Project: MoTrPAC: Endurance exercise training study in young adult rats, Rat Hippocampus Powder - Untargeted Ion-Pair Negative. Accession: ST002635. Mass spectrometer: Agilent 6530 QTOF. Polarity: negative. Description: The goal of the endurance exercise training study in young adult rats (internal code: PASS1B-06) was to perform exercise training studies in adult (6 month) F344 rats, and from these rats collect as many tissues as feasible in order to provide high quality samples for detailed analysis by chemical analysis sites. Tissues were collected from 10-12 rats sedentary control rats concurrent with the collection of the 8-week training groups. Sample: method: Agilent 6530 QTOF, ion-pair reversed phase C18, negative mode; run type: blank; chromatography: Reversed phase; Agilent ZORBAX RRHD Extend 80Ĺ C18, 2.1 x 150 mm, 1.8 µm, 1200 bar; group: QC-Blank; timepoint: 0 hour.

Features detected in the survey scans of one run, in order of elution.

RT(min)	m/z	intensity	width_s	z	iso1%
4.10	574.946	1.5e3	11	-	-
4.10	626.877	1.0e3	15	-	-
4.10	1080.936	7.6e2	28	-	-
4.10	573.967	7.5e2	16	-	-
4.10	117.929	6.9e2	9	-	-
4.11	674.948	1.2e3	12	-	-
4.11	374.992	1.2e3	110	-	-
4.11	576.937	1.2e3	22	-	-
4.11	706.875	8.7e2	11	-	-
4.11	694.917	8.6e2	6	-	-
4.11	156.944	7.7e2	8	-	-
4.11	554.967	7.1e2	8	-	-
4.11	747.856	6.9e2	6	-	-
4.13	610.909	1.1e3	17	-	-
4.13	689.908	1.0e3	56	-	-
4.13	698.936	9.2e2	37	-	-
4.13	714.868	7.6e2	6	-	-
4.13	540.971	6.8e2	15	-	-
4.13	640.952	6.8e2	12	-	-
4.15	720.973	9.0e2	10	-	-
4.15	736.892	8.7e2	8	-	-
4.15	652.916	8.7e2	11	-	-
4.15	955.969	8.3e2	12	-	-
4.15	769.907	8.2e2	21	-	-
4.16	598.961	1.2e3	12	-	-
4.16	381.009	9.9e2	35	-	-
4.16	693.924	8.5e2	29	-	-
4.16	629.923	7.1e2	8	-	-
4.16	796.961	6.2e2	12	-	-
4.18	611.925	1.4e3	23	-	-
4.18	534.928	8.1e2	9	-	-
4.18	550.888	8.1e2	36	-	-
4.18	613.925	8.0e2	8	-	-
4.18	492.951	7.9e2	12	-	-
4.18	618.924	7.8e2	14	-	-
4.18	653.904	6.2e2	6	-	-
4.20	574.953	1.3e3	10	-	-
4.20	538.998	1.2e3	29	-	-
4.20	614.918	1.1e3	7	-	-
4.20	531.917	1.0e3	21	-	-
4.20	675.951	8.6e2	27	-	-
4.20	743.840	6.3e2	6	-	-
4.21	790.887	8.5e2	8	-	-
4.21	612.913	7.1e2	18	-	-
4.21	720.887	6.7e2	11	-	-
4.21	517.964	6.7e2	12	-	-
4.21	764.828	6.2e2	9	-	-
4.23	532.921	8.9e2	22	-	-
4.25	554.878	7.9e2	8	-	-
4.28	716.886	7.4e2	9	-	-
4.31	102.976	1.3e3	22	-	-
4.31	398.981	7.7e2	18	-	-
4.33	494.940	7.6e2	6	-	-
4.35	710.880	1.1e3	22	-	-
4.35	557.975	7.5e2	8	-	-
4.35	823.829	7.4e2	8	-	-
4.35	720.970	6.5e2	11	-	-
4.35	629.873	6.2e2	6	-	-
4.36	680.960	1.0e3	13	-	-
4.36	769.916	8.4e2	16	-	-
4.38	734.923	8.4e2	10	-	-
4.38	807.838	8.0e2	5	-	-
4.40	729.897	1.1e3	24	-	-
4.40	534.922	8.9e2	14	-	-
4.40	776.916	8.3e2	45	-	-
4.40	562.986	8.0e2	14	-	-
4.40	590.861	7.4e2	17	-	-
4.41	674.943	9.2e2	14	-	-
4.41	141.018	9.2e2	9	-	-
4.41	784.851	8.5e2	16	-	-
4.41	714.962	8.0e2	8	-	-
4.41	631.952	7.4e2	4	-	-
4.41	651.919	6.6e2	7	-	-
4.43	614.920	1.1e3	8	-	-
4.43	492.944	1.0e3	11	-	-
4.43	744.924	8.6e2	13	-	-
4.43	811.891	7.9e2	10	-	-
4.45	576.934	1.2e3	24	-	-
4.45	650.928	9.3e2	29	-	-
4.45	607.907	8.6e2	29	-	-
4.45	610.909	7.9e2	5	-	-
4.45	517.963	7.3e2	16	-	-
4.46	696.916	8.0e2	9	-	-
4.46	365.917	7.5e2	20	-	-
4.46	654.917	6.9e2	10	-	-
4.46	771.903	6.5e2	7	-	-
4.46	914.838	6.3e2	8	-	-
4.48	774.908	8.6e2	12	-	-
4.48	749.926	6.5e2	22	-	-
4.48	633.947	6.4e2	11	-	-
4.50	658.940	1.2e3	12	-	-
4.50	618.922	8.2e2	11	-	-
4.50	447.919	7.9e2	15	-	-
4.51	199.851	9.8e2	30	-	-
4.51	587.003	7.5e2	14	-	-
4.51	491.966	6.5e2	6	-	-
4.53	531.923	1.0e3	22	-	-
4.53	531.980	8.7e2	19	-	-
4.53	523.904	8.0e2	15	-	-
4.55	690.914	9.1e2	20	-	-
4.55	640.966	7.5e2	23	-	-
4.55	698.944	7.4e2	9	-	-
4.55	756.937	6.6e2	14	-	-
4.56	708.876	7.6e2	14	-	-
4.58	587.936	8.2e2	31	-	-
4.58	680.955	7.8e2	14	-	-
4.58	692.925	7.5e2	5	-	-
4.60	236.971	1.0e3	5	-	-
4.60	572.940	8.2e2	13	-	-
4.60	1122.958	8.0e2	23	-	-
4.60	772.918	6.9e2	9	-	-
4.61	658.929	1.2e3	11	-	-
4.61	558.967	1.0e3	40	-	-
4.61	662.980	7.1e2	10	-	-
4.61	662.920	6.8e2	19	-	-
4.61	675.951	6.7e2	14	-	-
4.63	216.854	1.1e3	12	-	-
4.63	719.876	7.5e2	6	-	-
4.63	769.823	7.2e2	7	-	-
4.66	656.954	9.2e2	23	-	-
4.66	392.965	7.9e2	24	-	-
4.66	625.872	6.9e2	8	-	-
4.66	834.913	6.4e2	6	-	-
4.68	687.916	8.9e2	8	-	-
4.68	811.898	7.9e2	8	-	-
4.70	603.909	7.2e2	15	-	-
4.70	744.924	6.7e2	5	-	-
4.70	790.933	6.2e2	9	-	-
4.71	531.915	1.0e3	15	-	-
4.71	291.987	8.5e2	14	-	-
4.71	728.832	6.8e2	8	-	-
4.73	689.901	1.0e3	60	-	-
4.73	715.885	7.7e2	19	-	-
4.73	874.869	6.4e2	7	-	-
4.73	599.962	6.3e2	15	-	-
4.75	159.941	1.8e3	48	-	-
4.75	707.876	8.2e2	31	-	-
4.75	751.935	8.0e2	24	-	-
4.75	629.880	7.9e2	18	-	-
4.76	299.006	1.2e3	36	-	-
4.76	612.921	8.7e2	10	-	-
4.76	774.920	8.3e2	27	-	-
4.76	347.944	7.0e2	6	-	-
4.76	614.924	6.6e2	13	-	-
4.78	632.947	1.1e3	10	-	-
4.78	732.927	1.1e3	13	-	-
4.78	623.876	7.3e2	15	-	-
4.78	858.926	7.2e2	9	-	-
4.80	586.943	6.8e2	11	-	-
4.81	662.987	8.3e2	13	-	-
4.81	692.923	8.0e2	10	-	-
4.81	562.985	7.4e2	6	-	-
4.83	662.919	9.1e2	10	-	-
4.83	650.932	8.8e2	17	-	-
4.83	634.886	8.2e2	16	-	-
4.83	764.828	7.4e2	11	-	-
4.83	742.820	7.1e2	7	-	-
4.83	731.890	7.0e2	16	-	-
4.85	698.928	6.9e2	15	-	-
4.85	755.870	6.7e2	10	-	-
4.85	630.875	6.2e2	7	-	-
4.86	747.863	9.5e2	9	-	-
4.86	625.873	9.2e2	9	-	-
4.86	824.853	8.7e2	5	-	-
4.86	713.881	6.9e2	10	-	-
4.86	583.851	6.8e2	7	-	-
4.88	534.921	8.5e2	22	-	-
4.88	765.836	8.3e2	10	-	-
4.88	660.931	8.0e2	11	-	-
4.90	429.950	1.6e3	58	-	-
4.90	631.954	1.1e3	38	-	-
4.90	732.937	1.0e3	10	-	-
4.90	694.916	8.9e2	18	-	-
4.91	392.965	1.2e3	27	-	-
4.91	538.998	1.1e3	47	-	-
4.91	832.891	9.6e2	6	-	-
4.91	610.907	9.4e2	14	-	-
4.91	523.906	6.9e2	39	-	-
4.91	781.868	6.6e2	29	-	-
4.91	517.966	6.4e2	5	-	-
4.93	696.925	7.1e2	19	-	-
4.93	776.910	6.3e2	7	-	-
4.95	680.961	9.8e2	15	-	-
4.95	592.937	9.6e2	28	-	-
4.95	530.919	7.1e2	10	-	-
4.95	472.966	6.4e2	8	-	-
4.95	775.920	6.3e2	13	-	-
4.95	626.878	6.1e2	17	-	-
4.96	611.925	1.6e3	55	-	-
4.96	655.970	9.5e2	17	-	-
4.96	787.891	7.3e2	7	-	-
4.96	398.981	6.9e2	9	-	-
4.98	598.956	1.3e3	64	-	-
4.98	291.990	1.3e3	46	-	-
4.98	656.947	9.8e2	8	-	-
4.98	621.000	9.0e2	46	-	-
4.98	714.958	7.6e2	30	-	-
4.98	618.924	6.9e2	12	-	-
5.00	674.942	1.1e3	57	-	-
5.00	747.870	9.6e2	7	-	-
5.00	608.909	8.6e2	22	-	-
5.00	836.890	7.7e2	6	-	-
5.00	762.892	7.5e2	17	-	-
5.00	653.921	7.1e2	7	-	-
5.00	773.911	7.1e2	9	-	-
5.00	825.842	6.7e2	6	-	-
5.00	763.888	6.4e2	10	-	-
5.01	1155.976	2.0e3	5	-	-
5.01	650.927	1.2e3	12	-	-
5.01	635.944	1.2e3	13	-	-
5.01	199.851	9.3e2	24	-	-
5.01	527.920	8.0e2	7	-	-
5.01	790.875	7.9e2	6	-	-
5.01	711.865	7.7e2	10	-	-
5.01	160.939	6.2e2	8	-	-
5.03	693.930	1.2e3	12	-	-
5.03	692.913	9.1e2	27	-	-
5.03	690.907	7.9e2	6	-	-
5.03	630.869	7.6e2	6	-	-
5.05	669.938	1.1e3	24	-	-
5.05	691.934	9.6e2	7	-	-
5.05	505.001	8.4e2	16	-	-
5.05	739.852	6.4e2	10	-	-
5.05	660.852	6.2e2	6	-	-
5.06	574.940	1.3e3	18	-	-
5.06	744.923	1.2e3	30	-	-
5.06	484.906	9.7e2	20	-	-
5.06	572.940	9.4e2	18	-	-
5.06	748.866	9.3e2	7	-	-
5.06	613.923	9.2e2	17	-	-
5.06	636.880	9.0e2	13	-	-
5.06	705.884	8.8e2	9	-	-
5.06	573.960	8.7e2	10	-	-
5.06	730.926	8.5e2	12	-	-
5.06	531.979	7.8e2	27	-	-
5.06	824.859	7.3e2	9	-	-
5.08	347.946	9.6e2	33	-	-
5.08	847.831	7.0e2	6	-	-
5.11	576.931	7.9e2	10	-	-
5.11	718.908	6.3e2	7	-	-
5.13	652.922	1.2e3	21	-	-
5.13	525.899	1.1e3	14	-	-
5.13	787.897	1.1e3	15	-	-
5.13	531.921	1.0e3	28	-	-
5.13	627.867	7.1e2	8	-	-
5.13	738.950	6.3e2	18	-	-
5.15	558.965	1.4e3	32	-	-
5.15	658.937	1.4e3	9	-	-
5.15	769.917	1.1e3	34	-	-
5.15	685.908	9.2e2	11	-	-
5.15	629.884	8.6e2	13	-	-
5.15	690.914	8.2e2	16	-	-
5.15	678.815	7.0e2	12	-	-
5.15	714.959	6.8e2	7	-	-
5.15	789.875	6.7e2	17	-	-
5.16	605.909	1.4e3	49	-	-
5.16	532.923	1.1e3	33	-	-
5.16	668.939	1.1e3	9	-	-
5.16	752.906	9.4e2	7	-	-
5.16	745.860	9.0e2	21	-	-
5.16	736.908	8.7e2	9	-	-
5.16	830.883	8.2e2	7	-	-
5.16	648.912	8.0e2	14	-	-
5.16	784.845	7.5e2	13	-	-
5.18	687.911	1.6e3	75	-	-
5.18	593.953	1.2e3	95	-	-
5.18	216.854	1.2e3	31	-	-
5.18	422.998	1.1e3	7	-	-
5.18	734.922	9.9e2	41	-	-
5.18	656.958	9.8e2	23	-	-
5.18	560.890	7.8e2	9	-	-
5.18	809.899	7.6e2	17	-	-
5.18	673.886	7.2e2	5	-	-
5.18	550.886	7.0e2	8	-	-
5.19	587.937	1.1e3	43	-	-
5.19	749.931	9.7e2	21	-	-
5.21	623.881	1.1e3	16	-	-
5.21	736.852	7.5e2	10	-	-
5.23	732.929	1.1e3	22	-	-
5.23	811.901	8.8e2	37	-	-
5.23	668.928	8.8e2	6	-	-
5.23	680.959	8.5e2	22	-	-
5.23	592.943	8.4e2	10	-	-
5.23	398.981	7.8e2	8	-	-
5.23	660.855	7.7e2	5	-	-
5.24	692.913	9.7e2	8	-	-
5.24	775.927	8.3e2	7	-	-
5.24	654.936	8.1e2	14	-	-
5.24	410.938	7.6e2	12	-	-
5.24	713.890	6.9e2	9	-	-
5.24	156.944	6.9e2	11	-	-
5.26	511.952	1.7e3	75	-	-
5.26	299.006	1.4e3	29	-	-
5.26	716.930	8.3e2	21	-	-
5.26	537.997	8.0e2	18	-	-
5.26	707.880	7.9e2	10	-	-
5.26	562.883	6.9e2	14	-	-
5.28	463.012	1.4e3	58	-	-
5.28	576.939	1.3e3	25	-	-
5.28	531.918	1.1e3	15	-	-
5.28	769.909	1.0e3	19	-	-
5.28	693.924	1.0e3	25	-	-
5.28	729.899	1.0e3	42	-	-
5.28	600.952	8.3e2	14	-	-
5.28	583.852	6.9e2	5	-	-
5.29	498.982	1.4e3	12	-	-
5.29	562.987	9.6e2	37	-	-
5.29	390.964	7.6e2	13	-	-
5.29	672.864	7.2e2	6	-	-
5.29	591.932	6.4e2	12	-	-
5.29	779.873	6.2e2	7	-	-
5.31	381.009	1.1e3	49	-	-
5.31	629.929	7.8e2	10	-	-
5.31	610.907	7.6e2	13	-	-
5.31	804.825	6.9e2	8	-	-
5.31	545.009	6.2e2	8	-	-
5.33	504.999	1.2e3	31	-	-
5.33	492.939	1.0e3	14	-	-
5.33	527.923	7.7e2	14	-	-
5.33	774.905	6.4e2	4	-	-
5.34	792.921	9.2e2	12	-	-
5.34	554.970	8.1e2	19	-	-
5.34	738.835	7.4e2	8	-	-
5.34	632.957	6.4e2	6	-	-
5.34	618.927	6.3e2	12	-	-
5.36	236.971	7.6e2	7	-	-
5.36	765.824	7.6e2	11	-	-
5.36	491.962	6.9e2	8	-	-
5.36	773.925	6.4e2	7	-	-
5.38	422.997	1.3e3	15	-	-
5.38	627.861	1.0e3	17	-	-
5.38	607.901	9.8e2	59	-	-
5.38	655.968	8.6e2	18	-	-
5.38	673.944	8.0e2	16	-	-
5.38	767.904	7.5e2	9	-	-
5.39	532.918	8.9e2	14	-	-
5.39	730.912	8.6e2	9	-	-
5.39	683.832	7.6e2	7	-	-
5.39	631.956	7.2e2	30	-	-
5.41	435.966	1.3e3	75	-	-
5.41	232.975	1.2e3	11	-	-
5.41	615.956	1.1e3	4	-	-
5.41	613.981	9.0e2	12	-	-
5.41	831.863	8.4e2	15	-	-
5.41	751.932	8.0e2	6	-	-
5.43	662.921	1.1e3	13	-	-
5.43	722.874	9.6e2	6	-	-
5.43	762.906	9.0e2	9	-	-
5.43	814.853	8.2e2	7	-	-
5.43	530.927	7.5e2	6	-	-
5.44	573.959	1.0e3	10	-	-
5.44	579.985	9.1e2	26	-	-
5.44	705.881	9.0e2	9	-	-
5.46	574.947	1.4e3	22	-	-
5.46	456.995	1.2e3	6	-	-
5.48	455.996	8.0e2	18	-	-
5.48	392.965	6.9e2	19	-	-
5.48	740.886	6.8e2	13	-	-
5.48	971.803	6.6e2	10	-	-
5.49	650.925	9.1e2	17	-	-
5.49	787.891	8.3e2	10	-	-
5.49	671.866	7.5e2	7	-	-
5.49	749.794	6.8e2	8	-	-
5.49	694.919	6.7e2	8	-	-
5.51	573.969	1.2e3	12	-	-
5.51	704.907	9.4e2	39	-	-
5.51	609.925	7.7e2	19	-	-
5.53	504.935	1.1e3	47	-	-
5.53	574.955	1.0e3	14	-	-
5.53	623.881	9.2e2	11	-	-
5.53	199.852	9.1e2	23	-	-
5.53	632.879	7.8e2	6	-	-
5.53	777.901	7.8e2	7	-	-
5.53	771.892	7.0e2	13	-	-
5.56	730.901	9.2e2	9	-	-
5.56	516.949	8.5e2	17	-	-
5.56	1122.958	8.4e2	27	-	-
5.56	786.908	8.0e2	25	-	-
5.56	744.924	8.0e2	10	-	-
5.56	752.905	7.4e2	7	-	-
5.58	291.987	8.3e2	23	-	-
5.59	665.860	7.3e2	7	-	-
5.59	682.864	7.0e2	5	-	-
5.59	653.910	6.7e2	6	-	-
5.59	628.923	6.5e2	10	-	-
5.59	629.879	6.3e2	13	-	-
5.61	491.966	9.0e2	28	-	-
5.61	497.982	8.2e2	18	-	-
5.61	1052.941	7.9e2	8	-	-
5.61	767.818	7.4e2	9	-	-
5.61	667.844	6.7e2	10	-	-
5.63	362.291	1.3e3	6	-	-
5.63	614.905	6.8e2	12	-	-
5.63	607.896	6.4e2	13	-	-
5.64	485.031	1.6e3	5	-	-
5.64	447.922	1.3e3	58	-	-
5.64	611.919	9.6e2	7	-	-
5.64	236.971	8.8e2	10	-	-
5.64	700.857	6.6e2	13	-	-
5.66	586.935	1.0e3	51	-	-
